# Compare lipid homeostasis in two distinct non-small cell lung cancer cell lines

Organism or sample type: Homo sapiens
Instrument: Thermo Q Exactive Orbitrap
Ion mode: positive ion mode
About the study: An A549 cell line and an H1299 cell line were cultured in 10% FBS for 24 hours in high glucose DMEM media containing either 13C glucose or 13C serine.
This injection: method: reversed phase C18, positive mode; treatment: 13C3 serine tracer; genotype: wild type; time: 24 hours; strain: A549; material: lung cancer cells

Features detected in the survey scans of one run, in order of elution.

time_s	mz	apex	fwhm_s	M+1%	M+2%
774	411.326	2.0e5	9	-	-
775	894.571	1.9e6	9	-	-
775	742.574	1.2e6	17	46	-
775	795.634	8.2e5	6	-	-
775	724.604	6.3e5	245	-	-
775	821.595	5.5e5	6	-	-
775	1000.620	3.8e5	8	-	-
775	887.720	3.3e5	9	-	-
775	1489.053	3.0e5	13	-	-
775	837.116	3.0e5	6	-	-
775	307.211	2.6e5	9	-	-
776	809.648	9.0e5	7	-	-
776	837.534	6.2e5	31	-	-
776	783.604	4.0e5	8	-	-
777	313.273	2.6e6	8	24	-
777	806.566	8.0e5	7	65	-
777	403.193	2.2e5	9	-	-
777	798.538	2.2e6	8	51	-
777	658.540	1.6e6	6	35	-
777	663.495	1.3e6	6	38	-
777	818.645	8.4e5	11	-	-
777	614.558	3.4e5	4	-	-
777	658.599	2.8e5	15	-	-
777	880.542	2.5e5	4	-	-
777	343.209	2.3e5	15	-	-
777	312.261	2.3e5	9	-	-
777	399.346	2.0e5	4	-	-
778	886.629	2.1e6	9	53	-
778	511.397	9.8e5	25	44	-
778	828.639	3.8e5	5	-	-
778	301.211	2.8e5	23	-	-
778	968.884	2.6e5	11	-	-
778	834.524	2.3e5	13	83	-
779	831.689	1.9e6	19	51	-
779	822.540	1.3e6	6	52	35
779	819.567	1.0e6	6	-	-
779	813.544	6.8e5	33	-	-
779	792.562	6.3e5	21	-	-
779	879.742	4.2e5	32	-	-
779	882.756	3.7e5	36	-	-
779	708.609	3.4e5	20	-	-
779	655.566	3.0e5	3	-	-
779	1202.334	3.0e5	9	-	-
779	1468.075	2.6e5	9	-	-
779	579.534	2.2e5	4	-	-
780	475.399	8.0e5	300	-	-
780	472.407	5.1e5	59	-	-
780	931.772	4.8e5	31	65	-
780	762.528	3.5e5	14	-	-
780	746.510	2.1e5	14	-	-
781	489.415	1.6e6	65	-	-
781	778.651	1.1e6	5	61	-
781	620.597	9.0e5	6	47	-
781	576.506	6.0e5	14	-	-
781	622.604	6.0e5	6	-	-
781	1296.365	3.4e5	3	-	-
781	627.534	2.6e5	22	-	-
781	1152.798	2.6e5	3	-	-
782	726.540	2.5e6	6	41	-
782	926.816	1.0e6	35	-	-
782	616.499	8.7e5	11	-	-
782	748.524	7.9e5	6	44	-
782	852.647	7.4e5	11	-	-
782	1203.336	3.7e5	12	94	77
782	563.539	2.7e5	3	-	-
783	667.613	1.2e6	15	-	-
783	531.462	4.2e5	26	-	-
783	918.880	2.3e5	8	-	-
783	838.778	2.3e5	19	-	-
783	517.446	1.7e6	57	46	-
783	826.573	1.4e6	7	-	-
783	634.540	1.2e6	6	46	-
783	639.496	1.0e6	5	45	-
783	490.418	6.9e5	52	-	-
783	848.556	3.6e5	5	-	-
783	874.629	2.3e5	16	-	-
783	860.668	2.2e5	4	-	-
784	746.606	2.5e6	10	45	-
784	537.487	1.2e6	7	29	-
784	500.438	6.9e5	29	-	-
784	839.690	5.8e5	9	43	-
784	577.480	5.8e5	7	-	-
784	572.524	2.9e5	4	-	-
784	751.543	2.5e5	8	-	-
784	859.666	2.4e5	6	-	-
784	423.063	2.4e5	18	-	-
785	575.503	1.2e6	12	-	-
785	844.582	1.1e6	8	49	48
785	339.289	9.4e5	19	-	-
785	914.660	5.3e5	19	-	-
785	786.637	3.4e5	11	-	-
785	337.273	2.0e5	3	-	-
786	790.562	1.3e6	50	-	-
786	810.673	1.1e6	10	-	-
786	593.514	2.5e5	9	-	-
787	615.496	2.1e6	13	-	-
787	728.556	1.3e6	8	56	-
787	684.556	8.8e5	6	37	-
787	703.627	6.9e5	286	-	-
787	689.514	5.1e5	6	50	-
787	856.498	3.5e5	16	53	-
787	245.226	3.3e5	29	-	-
787	838.540	3.2e5	24	-	-
787	841.725	3.2e5	35	-	-
787	666.659	3.0e5	30	-	-
787	866.564	2.9e5	4	-	-
787	367.110	2.8e5	30	-	-
787	821.622	2.4e5	4	-	-
787	883.817	2.1e5	5	-	-
788	851.664	1.6e6	10	36	-
788	912.645	1.1e6	10	58	-
788	740.392	8.3e5	5	-	-
788	313.288	8.0e5	26	29	-
788	843.657	4.1e5	13	-	-
788	804.549	2.7e5	6	-	-
789	874.786	9.9e5	29	-	-
789	273.257	7.4e5	26	-	-
789	817.697	3.2e5	6	-	-
789	964.910	3.1e5	55	-	-
789	605.623	2.7e5	5	-	-
790	711.381	2.7e6	6	38	-
790	587.548	2.0e6	6	45	-
790	239.106	8.4e5	277	-	-
790	716.336	8.2e5	5	-	-
790	285.257	5.2e5	23	-	-
790	288.276	3.4e5	21	-	-
790	680.634	3.1e5	28	-	-
790	244.214	2.9e5	26	-	-
790	340.292	2.8e5	10	-	-
790	258.229	2.6e5	19	-	-
790	824.611	2.7e6	13	46	-
790	589.555	1.9e6	6	43	-
790	433.298	3.9e5	39	-	-
790	219.211	3.9e5	28	-	-
790	393.297	3.6e5	33	-	-
790	875.646	3.4e5	41	-	-
790	860.519	2.7e5	6	-	-
790	329.157	2.6e5	29	-	-
790	822.752	2.3e5	15	-	-
790	432.885	2.2e5	15	-	-
791	903.820	1.9e6	58	-	-
791	1020.955	1.5e6	16	48	13
791	825.686	1.4e6	8	-	-
791	651.607	1.0e6	28	49	-
791	832.496	9.8e5	7	54	34
791	927.817	7.1e5	31	-	-
791	462.297	5.9e5	7	-	-
791	392.292	5.6e5	6	-	-
791	856.542	5.5e5	7	46	-
791	480.308	3.4e5	3	-	-
791	762.528	3.3e5	12	-	-
791	914.810	3.2e5	67	-	-
791	847.666	2.9e5	5	-	-
791	944.632	2.1e5	10	-	-
792	257.226	1.1e6	28	-	-
792	386.377	8.8e5	30	-	-
792	875.789	6.8e5	26	-	-
792	229.195	5.2e5	29	-	-
792	203.179	3.8e5	32	-	-
792	814.550	3.8e5	10	-	-
792	890.456	2.2e5	4	-	-
792	852.605	2.1e5	4	-	-
793	848.657	2.9e6	7	51	46
793	610.540	2.4e6	18	40	-
793	605.584	1.7e6	7	36	-
793	824.555	1.4e6	6	52	-
793	826.681	1.3e6	7	72	43
793	660.556	1.1e6	6	43	-
793	346.333	6.9e5	5	-	-
793	299.258	6.2e5	7	-	-
793	859.516	5.4e5	14	-	-
793	664.624	5.3e5	6	37	-
793	646.612	5.0e5	7	-	-
793	917.876	4.8e5	69	56	-
793	976.833	4.6e5	28	-	-
793	642.481	3.3e5	23	-	-
793	920.587	2.5e5	6	-	-
793	886.826	2.4e5	7	-	-
793	805.678	2.3e5	3	-	-
794	862.629	2.3e6	19	54	-
794	1019.952	1.8e6	19	-	-
794	570.547	1.5e6	6	41	-
794	243.211	1.2e6	29	-	-
794	259.242	1.0e6	27	22	-
794	836.769	9.5e5	28	60	-
794	665.511	7.3e5	8	57	-
794	682.653	6.9e5	163	-	-
794	598.540	6.7e5	7	46	-
794	1136.802	6.6e5	6	55	80
794	1158.784	5.5e5	6	98	92
794	878.804	4.7e5	31	-	-
794	915.870	4.5e5	63	-	-
794	940.680	3.5e5	5	-	-
794	909.781	3.5e5	61	-	-
794	878.662	3.3e5	10	-	-
794	968.885	2.8e5	10	-	-
794	906.840	2.8e5	20	-	-
794	912.858	2.6e5	51	-	-
794	906.617	2.6e5	10	-	-
794	403.193	2.1e5	10	-	-
